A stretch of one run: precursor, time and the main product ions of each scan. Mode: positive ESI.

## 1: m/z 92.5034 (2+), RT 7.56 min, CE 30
large (>40%): 140.938.

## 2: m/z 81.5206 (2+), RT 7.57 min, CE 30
large (>40%): 40.018	42.034	54.034	61.007	70.013	79.018	81.520. medium (10-40%): 48.676	49.499	52.096	52.905	113.035.

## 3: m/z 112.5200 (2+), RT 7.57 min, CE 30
large (>40%): 79.997	89.002	91.505	100.510. medium (10-40%): 84.994	92.503	101.011	101.509	117.959	135.970. small (<10%): 70.991	80.498	80.995	89.503	90.001	92.006	98.007	112.519	140.976.

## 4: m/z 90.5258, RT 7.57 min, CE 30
large (>40%): 44.049. small (<10%): 72.081	88.004.

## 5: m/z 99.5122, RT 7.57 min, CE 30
large (>40%): 58.029	69.033	71.049	72.045	82.064. medium (10-40%): 77.926.

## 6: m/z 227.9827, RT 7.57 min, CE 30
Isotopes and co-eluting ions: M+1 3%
large (>40%): 100.112. medium (10-40%): 101.115	163.940	186.956	209.165. small (<10%): 83.086	86.097	114.971	145.930	210.168.

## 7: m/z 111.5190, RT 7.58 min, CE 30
large (>40%): 78.999	88.004. medium (10-40%): 42.034	79.997	83.997	89.002. small (<10%): 69.994	70.992	84.995	91.009	93.002	97.010	98.000	98.998	100.012.

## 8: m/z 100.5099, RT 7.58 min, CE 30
large (>40%): 59.060. medium (10-40%): 60.044.

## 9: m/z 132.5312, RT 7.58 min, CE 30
large (>40%): 86.096	112.018. medium (10-40%): 79.997	89.002. small (<10%): 42.034	87.100	91.009	92.006	100.014	101.011	111.020.

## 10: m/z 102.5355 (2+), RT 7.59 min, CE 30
large (>40%): 61.007	70.013	79.018	81.521. medium (10-40%): 90.526. small (<10%): 49.499	56.965	58.505	70.515	88.023.

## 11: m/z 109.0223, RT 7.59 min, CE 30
large (>40%): 77.999	87.004	89.008. medium (10-40%): 42.034	77.001	86.006	98.014	109.022. small (<10%): 68.993	82.997.

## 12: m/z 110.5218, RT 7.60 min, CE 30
large (>40%): 77.999	78.999	87.004	88.004. medium (10-40%): 42.034	68.993	82.997	83.997. small (<10%): 69.994	90.008	91.009	93.002	98.000	99.014.

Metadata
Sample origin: Lacticaseibacillus casei
Instrument: Thermo Orbitrap Exploris 120
Treatment: hydrogen peroxide oxidative stress
Genotype: evolved strain
Dose: 1.5 mM
Method: positive ion mode, reversed phase
Time: 2 hours
Medium: MRS
Material: bacterial cells
Project: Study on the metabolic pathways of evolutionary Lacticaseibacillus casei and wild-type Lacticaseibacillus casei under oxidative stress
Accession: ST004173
